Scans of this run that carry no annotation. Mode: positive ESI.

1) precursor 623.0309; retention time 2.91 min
331.954 32
373.965 22
393.973 28
413.978 33
415.974 21
455.988 31
477.991 47
540.003 92
558.013 55
623.035 100

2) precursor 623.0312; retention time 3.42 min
351.960 23
352.938 23
393.969 32
413.976 49
455.987 27
475.991 22
477.991 53
540.006 70
558.022 26
623.030 100

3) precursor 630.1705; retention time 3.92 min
120.084 10
303.086 100
304.089 27
305.105 9
331.103 11
449.143 25
450.140 11
465.144 17
611.193 13
627.333 12

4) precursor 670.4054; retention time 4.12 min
147.045 42
187.075 23
188.164 11
205.086 100
206.093 23
262.143 35
263.131 9
333.216 22
537.299 9
670.406 82

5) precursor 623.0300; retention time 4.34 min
351.960 25
393.968 41
413.976 42
455.988 36
475.987 24
477.987 61
540.003 48
558.016 34
621.326 27
623.031 100

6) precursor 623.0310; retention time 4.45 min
331.955 35
351.965 31
353.954 38
393.971 34
413.977 34
455.989 27
475.991 45
540.003 66
558.015 47
623.029 100

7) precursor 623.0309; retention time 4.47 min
247.932 35
311.944 28
351.958 26
393.971 47
415.970 28
455.988 27
475.993 39
477.990 51
540.006 100
623.031 73

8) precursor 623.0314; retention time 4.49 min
290.931 33
331.954 39
353.955 25
455.985 35
457.983 25
475.996 33
477.991 50
540.006 72
558.014 33
623.033 100

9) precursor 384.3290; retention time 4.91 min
229.109 5
295.229 6
348.289 13
349.293 6
365.315 100
366.321 27
367.315 5
384.329 4

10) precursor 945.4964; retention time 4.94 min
427.240 5
429.261 44
430.261 18
517.242 8
518.248 4
519.256 5
539.224 100
540.227 24
541.229 6
945.495 17

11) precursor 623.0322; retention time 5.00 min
331.953 35
393.973 33
413.981 31
415.970 24
455.983 34
475.991 36
477.986 24
540.006 85
558.014 32
623.028 100

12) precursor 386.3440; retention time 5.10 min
95.091 5
149.129 5
350.305 22
351.309 8
359.074 12
367.331 100
368.335 28
369.344 5
386.345 12

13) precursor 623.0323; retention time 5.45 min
289.943 33
331.952 41
351.965 22
393.972 79
413.974 37
455.984 45
477.991 38
540.004 77
558.017 28
623.033 100

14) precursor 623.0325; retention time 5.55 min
351.956 30
352.943 17
371.962 16
373.965 17
393.974 32
475.998 33
477.986 45
540.005 51
558.017 38
623.031 100

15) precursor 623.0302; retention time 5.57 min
274.925 21
331.956 22
351.963 24
415.968 25
455.983 34
477.989 22
540.005 62
541.018 23
558.011 28
623.031 100

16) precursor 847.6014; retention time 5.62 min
355.261 9
413.266 100
414.270 21
415.271 10
453.203 11
453.333 7
455.200 11
457.326 27
844.476 12
845.466 7

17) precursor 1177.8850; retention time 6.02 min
339.268 9
340.270 3
357.280 100
358.282 26
359.285 3
375.289 11
376.292 3
785.593 50
786.595 23
787.597 7

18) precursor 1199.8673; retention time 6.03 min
415.283 100
416.286 22
417.286 4
433.293 7
434.295 2
807.574 41
808.577 21
809.581 7

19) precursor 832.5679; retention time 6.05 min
268.267 4
299.256 42
300.260 9
358.286 8
383.328 5
401.335 5
422.269 4
440.277 100
441.279 22
443.309 5

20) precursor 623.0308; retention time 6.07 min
274.935 27
331.953 43
351.961 29
393.972 71
415.967 26
455.983 34
477.986 44
540.007 70
558.016 30
623.028 100

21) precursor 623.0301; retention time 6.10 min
289.940 27
292.000 29
331.954 47
351.958 33
393.971 46
475.993 34
477.987 40
540.005 97
558.016 44
623.030 100

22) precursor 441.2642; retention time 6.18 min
98.984 20
155.010 64
173.022 16
229.046 30
268.265 22
299.257 100
300.262 36
379.220 16
422.264 21
441.267 12

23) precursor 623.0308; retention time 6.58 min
227.923 25
393.967 53
411.991 27
413.977 29
415.973 30
455.988 49
475.992 65
477.990 80
540.003 81
623.032 100

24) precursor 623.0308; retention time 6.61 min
331.955 27
351.960 39
391.973 28
393.969 29
415.976 35
475.994 54
477.988 42
540.005 99
558.018 37
623.032 100

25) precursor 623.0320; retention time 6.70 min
125.991 33
287.948 23
329.961 23
413.976 40
455.986 57
477.991 35
540.003 71
558.014 64
621.311 33
623.029 100

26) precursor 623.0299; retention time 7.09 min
136.920 30
289.944 30
333.947 30
393.971 66
455.987 59
475.992 50
477.990 35
540.008 92
558.013 40
623.031 100

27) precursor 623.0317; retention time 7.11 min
373.964 28
393.980 27
413.979 29
455.990 25
457.987 25
475.993 53
477.990 57
540.004 100
558.013 62
623.031 92

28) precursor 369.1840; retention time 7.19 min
161.000 8
197.039 15
198.048 15
200.049 11
265.098 7
333.164 20
334.167 7
351.177 20
353.172 11
369.185 100

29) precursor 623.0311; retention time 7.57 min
186.966 22
289.939 24
303.144 27
393.973 51
413.979 33
475.996 33
477.986 61
540.006 100
558.014 49
623.028 100

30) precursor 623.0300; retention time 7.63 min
289.939 28
351.961 30
393.971 38
415.975 28
455.987 40
475.995 48
477.988 54
540.001 94
558.016 34
623.030 100

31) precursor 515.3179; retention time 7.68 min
145.085 22
146.089 8
282.088 5
495.287 8
515.317 100

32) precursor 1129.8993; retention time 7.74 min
195.138 5
263.201 6
323.274 6
341.283 12
359.295 100
360.298 27
735.593 6
753.603 36
754.605 17
755.609 5

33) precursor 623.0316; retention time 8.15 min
329.959 36
331.949 71
351.965 31
393.966 49
413.978 31
477.988 50
540.006 100
541.010 33
620.443 30
623.030 97

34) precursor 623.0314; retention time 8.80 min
269.940 63
289.940 24
331.948 29
393.968 25
413.973 33
415.972 34
477.987 64
540.004 93
558.015 35
623.034 100

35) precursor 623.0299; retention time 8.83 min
289.942 26
331.960 51
393.970 58
455.989 32
456.985 27
475.992 37
477.986 30
540.002 97
558.025 26
623.031 100

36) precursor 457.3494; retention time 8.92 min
109.099 6
191.178 9
211.204 47
212.208 11
229.218 43
230.222 9
247.227 19
457.350 100

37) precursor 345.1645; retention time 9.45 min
145.006 14
147.012 9
163.017 13
199.057 8
241.102 13
297.164 41
299.163 16
325.156 24
343.168 100
345.165 52

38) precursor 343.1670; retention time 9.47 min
163.018 11
200.061 7
201.072 8
215.085 12
227.084 8
297.166 26
298.167 11
299.163 14
325.160 19
343.168 100

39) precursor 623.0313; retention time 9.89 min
203.984 32
289.944 27
329.960 26
331.957 26
393.972 33
455.990 31
477.989 48
540.004 79
558.017 45
623.034 100

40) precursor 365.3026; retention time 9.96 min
363.287 15
365.303 100

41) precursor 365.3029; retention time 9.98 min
363.287 42
365.302 100

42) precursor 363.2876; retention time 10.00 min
363.286 100
363.336 4

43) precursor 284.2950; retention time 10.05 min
284.296 100

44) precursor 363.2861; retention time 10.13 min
363.288 100

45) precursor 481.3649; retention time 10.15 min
254.284 4
419.214 4
479.348 5
481.365 100

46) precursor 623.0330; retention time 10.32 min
186.965 25
217.028 26
274.937 31
351.957 37
393.966 39
455.990 26
475.989 26
477.986 58
540.005 44
623.033 100

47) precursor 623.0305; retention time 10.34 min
287.941 26
291.945 28
311.946 32
331.953 51
349.963 29
415.971 32
455.980 32
540.006 65
558.013 32
623.033 100

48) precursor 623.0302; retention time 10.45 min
245.940 54
351.957 69
411.978 48
415.987 54
455.990 45
475.981 67
477.990 42
540.007 80
620.553 41
623.031 100

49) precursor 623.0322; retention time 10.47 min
287.938 18
393.972 30
413.972 21
455.981 38
475.994 37
477.994 22
540.007 49
541.007 21
558.025 33
623.032 100

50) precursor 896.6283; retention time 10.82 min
264.267 21
282.279 42
283.282 13
300.290 23
536.500 11
554.514 38
555.517 18
572.524 100
573.527 34
896.626 12

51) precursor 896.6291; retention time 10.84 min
264.266 18
282.278 38
283.281 16
300.289 23
301.287 13
554.511 46
555.519 20
572.525 100
573.530 46
574.528 13

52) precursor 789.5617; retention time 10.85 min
184.071 4
357.279 5
358.278 3
397.271 10
398.275 3
415.280 13
416.290 4
447.285 6
768.581 2
789.564 100

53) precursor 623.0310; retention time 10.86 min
331.951 33
339.287 32
373.964 28
393.971 38
423.301 29
455.985 44
475.994 38
477.987 28
540.005 86
623.030 100

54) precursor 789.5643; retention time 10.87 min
184.073 4
357.279 3
358.280 5
359.282 2
397.271 9
398.275 2
415.282 9
416.286 3
768.589 2
789.563 100

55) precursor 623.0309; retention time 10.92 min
331.953 29
351.959 26
354.941 24
413.975 58
415.972 26
455.987 22
477.989 63
540.007 100
558.015 60
623.033 72

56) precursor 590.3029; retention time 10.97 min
257.163 2
273.122 2
273.162 3
288.147 15
289.151 5
299.139 3
301.155 100
302.158 23
303.159 3
588.295 15

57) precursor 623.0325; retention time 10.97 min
264.264 24
271.931 22
287.939 25
393.972 25
413.978 39
415.973 23
477.982 38
540.006 56
540.997 28
623.036 100

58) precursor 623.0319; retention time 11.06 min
248.975 37
329.960 29
331.954 37
415.984 38
455.985 39
477.983 45
478.987 38
540.004 64
558.022 34
623.034 100

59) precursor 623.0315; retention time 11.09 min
331.949 19
413.989 26
415.973 22
455.991 31
475.993 43
477.988 73
540.005 46
558.010 21
604.597 21
623.031 100

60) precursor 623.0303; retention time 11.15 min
287.949 42
289.944 51
331.953 80
393.972 83
415.981 45
475.995 45
540.005 100
604.603 42
621.438 44
623.034 88

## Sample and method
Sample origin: Homo sapiens
Mass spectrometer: maXis
Study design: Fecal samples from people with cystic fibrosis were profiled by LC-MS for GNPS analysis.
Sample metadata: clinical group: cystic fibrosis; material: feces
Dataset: CF Fecal study
Keywords: cystic fibrosis, fecal
